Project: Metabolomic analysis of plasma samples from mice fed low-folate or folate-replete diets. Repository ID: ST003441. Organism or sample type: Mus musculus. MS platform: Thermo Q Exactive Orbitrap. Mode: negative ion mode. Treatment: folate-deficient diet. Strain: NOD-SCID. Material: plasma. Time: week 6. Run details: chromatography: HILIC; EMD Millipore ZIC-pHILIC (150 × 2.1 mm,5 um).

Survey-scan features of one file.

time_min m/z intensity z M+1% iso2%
2.34 146.025 1.2e5 - - -
2.34 125.900 1.2e5 - - -
2.34 232.024 8.5e4 - - -
2.34 277.130 8.0e4 - - -
2.34 296.134 7.0e4 - - -
2.34 105.056 4.5e4 - - -
2.36 132.046 9.9e4 - - -
2.36 213.964 6.2e4 - - -
2.36 155.072 5.0e4 - - -
2.38 236.049 2.0e5 - - -
2.38 199.007 1.3e5 - - -
2.38 113.061 5.8e4 - - -
2.38 123.045 4.6e4 - - -
2.40 130.088 1.6e5 - - -
2.40 238.046 6.6e4 - - -
2.40 222.027 5.6e4 - - -
2.40 164.036 4.2e4 - - -
2.42 219.097 4.0e4 - - -
2.42 873.676 4.0e4 - - -
2.42 172.978 3.9e4 - - -
2.42 469.130 3.9e4 - - -
2.46 173.991 2.6e5 - - -
2.46 90.954 6.0e4 - - -
2.46 586.118 4.3e4 - - -
2.48 93.035 4.0e5 - - -
2.48 149.001 1.3e5 - - -
2.48 137.025 1.2e5 - - -
2.50 188.003 9.8e4 - - -
2.50 136.017 5.1e4 - - -
2.50 206.997 4.4e4 - - -
2.50 203.998 3.9e4 - - -
2.52 167.083 7.6e4 - - -
2.52 277.076 5.7e4 - - -
2.52 172.930 4.9e4 - - -
2.54 74.991 1.3e5 - - -
2.54 125.900 1.1e5 - - -
2.54 92.022 6.9e4 - - -
2.56 171.013 1.3e5 - - -
2.56 227.998 9.0e4 - - -
2.56 197.049 7.4e4 - - -
2.58 167.002 6.6e4 - - -
2.60 165.056 3.3e5 - - -
2.60 250.065 6.5e4 - - -
2.60 93.019 5.1e4 - - -
2.60 180.034 5.1e4 - - -
2.60 93.001 4.1e4 - - -
2.62 212.003 9.0e4 - - -
2.62 107.050 4.1e4 - - -
2.62 177.093 3.9e4 - - -
2.64 187.062 9.4e4 - - -
2.64 335.118 4.4e4 - - -
2.66 302.027 3.2e5 1 12 33
2.66 159.086 1.3e5 - - -
2.66 202.019 6.7e4 - - -
2.66 125.061 5.1e4 - - -
2.66 147.046 4.8e4 - - -
2.66 303.128 4.7e4 - - -
2.66 150.056 4.0e4 - - -
2.66 243.180 3.9e4 - - -
2.66 307.066 3.8e4 - - -
2.67 112.041 3.0e5 - - -
2.69 74.025 8.5e4 - - -
2.69 118.041 4.0e4 - - -
2.71 98.025 1.5e5 - - -
2.71 213.044 1.3e5 - - -
2.71 148.041 9.8e4 - - -
2.71 181.992 7.3e4 - - -
2.71 248.006 6.8e4 - - -
2.73 203.083 1.3e5 - - -
2.73 366.033 1.0e5 - - -
2.73 226.120 4.4e4 - - -
2.75 220.065 9.8e4 - - -
2.75 304.042 4.6e4 - - -
2.75 194.944 4.3e4 - - -
2.77 173.987 3.0e5 - - -
2.77 272.884 5.8e4 - - -
2.79 233.094 6.4e4 - - -
2.79 205.109 4.5e4 - - -
2.81 281.151 4.0e4 - - -
2.83 203.076 2.1e5 - - -
2.83 226.018 1.6e5 - - -
2.83 242.013 5.6e4 - - -
2.83 165.067 5.0e4 - - -
2.83 466.309 4.3e4 - - -
2.85 204.982 1.3e5 - - -
2.85 183.078 1.2e5 - - -
2.89 178.966 1.9e5 - - -
2.89 376.038 1.8e5 - - -
2.89 194.050 1.7e5 - - -
2.89 109.030 7.0e4 - - -
2.89 725.516 4.1e4 1 59 -
2.91 241.120 9.3e4 - - -
2.93 167.035 4.2e5 1 10 -
2.93 215.998 5.7e4 - - -
2.93 444.164 4.2e4 - - -
2.95 91.055 9.7e4 - - -
2.95 279.996 9.5e4 - - -
2.95 173.072 7.1e4 - - -
2.95 242.954 5.3e4 - - -
2.95 429.178 4.4e4 - - -
2.95 224.093 4.3e4 - - -
2.95 108.021 4.1e4 - - -
2.97 188.093 2.6e5 1 8 -
2.97 249.089 1.8e5 1 21 -
2.97 233.104 1.0e5 - - -
2.97 400.199 5.4e4 - - -
2.99 125.036 4.2e5 1 7 11
2.99 337.040 8.2e4 - - -
2.99 431.113 6.9e4 - - -
2.99 241.083 6.1e4 - - -
2.99 491.339 4.5e4 - - -
2.99 134.061 4.3e4 - - -
3.01 121.041 4.3e5 1 7 -
3.01 429.116 1.9e5 - - -
3.01 156.067 1.9e5 - - -
3.01 183.034 7.3e4 - - -
3.03 244.029 1.4e5 - - -
3.03 275.097 1.2e5 - - -
3.03 341.125 8.1e4 - - -
3.03 241.956 7.5e4 - - -
3.03 294.136 4.8e4 - - -
3.05 430.110 3.0e5 - - -
3.05 275.017 1.1e5 - - -
3.05 345.157 7.2e4 - - -
3.07 188.036 4.5e5 1 11 -
3.07 275.104 1.2e5 - - -
3.09 201.114 6.4e4 - - -
3.09 137.061 5.0e4 - - -
3.09 185.057 4.7e4 - - -
3.09 198.069 4.4e4 - - -
3.11 144.046 3.6e5 - - -
3.11 192.982 1.6e5 - - -
3.11 149.028 6.1e4 - - -
3.11 342.114 4.5e4 - - -
3.11 273.092 3.9e4 - - -
3.11 317.107 3.8e4 - - -
3.13 263.060 1.6e5 1 12 -
3.13 220.937 8.9e4 - - -
3.13 232.029 5.6e4 - - -
3.13 632.329 5.1e4 - - -
3.15 419.059 9.8e4 1 22 -
3.15 246.008 9.7e4 - - -
3.15 602.079 9.6e4 1 34 -
3.15 826.742 4.6e4 - - -
3.17 234.081 5.0e4 - - -
3.19 134.865 3.8e5 - - -
3.19 156.046 1.8e5 - - -
3.19 136.864 1.5e5 - - -
3.19 124.041 1.0e5 - - -
3.21 321.148 2.1e5 - - -
3.21 151.052 1.3e5 - - -
3.21 146.062 1.3e5 - - -
3.21 169.051 4.6e4 - - -
3.21 201.044 4.4e4 - - -
3.21 169.078 4.0e4 - - -
3.21 604.076 3.9e4 - - -
3.23 218.046 3.6e5 1 11 -
3.23 134.048 6.4e4 - - -
3.23 392.012 4.3e4 - - -
3.25 186.114 3.1e5 1 11 -
3.25 259.046 9.8e4 - - -
3.25 224.049 4.7e4 - - -
3.25 203.869 4.3e4 - - -
3.27 116.051 4.0e4 - - -
3.29 125.900 1.5e5 - - -
3.29 195.034 1.3e5 - - -
3.29 188.072 1.2e5 - - -
3.29 126.056 6.7e4 - - -
3.31 176.039 3.2e5 1 11 -
3.31 113.036 8.6e4 - - -
3.31 318.033 4.7e4 - - -
3.31 229.039 4.6e4 - - -
3.31 153.067 3.8e4 - - -
3.33 99.009 2.1e5 - - -
3.33 189.077 1.5e5 - - -
3.35 125.900 1.0e5 - - -
3.35 501.038 4.8e4 - - -
3.35 186.078 4.7e4 - - -
3.37 188.003 1.5e5 - - -
3.37 101.025 1.4e5 - - -
3.37 145.070 1.1e5 - - -
3.39 131.035 7.3e4 - - -
3.41 202.048 9.4e4 - - -
3.41 264.026 4.6e4 - - -
3.43 413.140 1.2e5 1 30 -
3.43 233.013 9.8e4 - - -
3.43 188.057 9.6e4 - - -
3.43 158.061 9.3e4 - - -
3.43 227.104 6.6e4 - - -
3.43 298.957 4.7e4 - - -
3.45 174.056 2.5e5 1 11 -
3.45 130.066 9.2e4 - - -
3.45 96.960 7.9e4 - - -
3.45 402.161 4.8e4 - - -
3.45 219.172 4.7e4 - - -
3.47 224.034 1.5e5 - - -
3.47 261.089 1.2e5 - - -
3.47 453.995 9.2e4 1 25 -
3.47 376.935 7.3e4 - - -
3.47 158.119 4.6e4 - - -
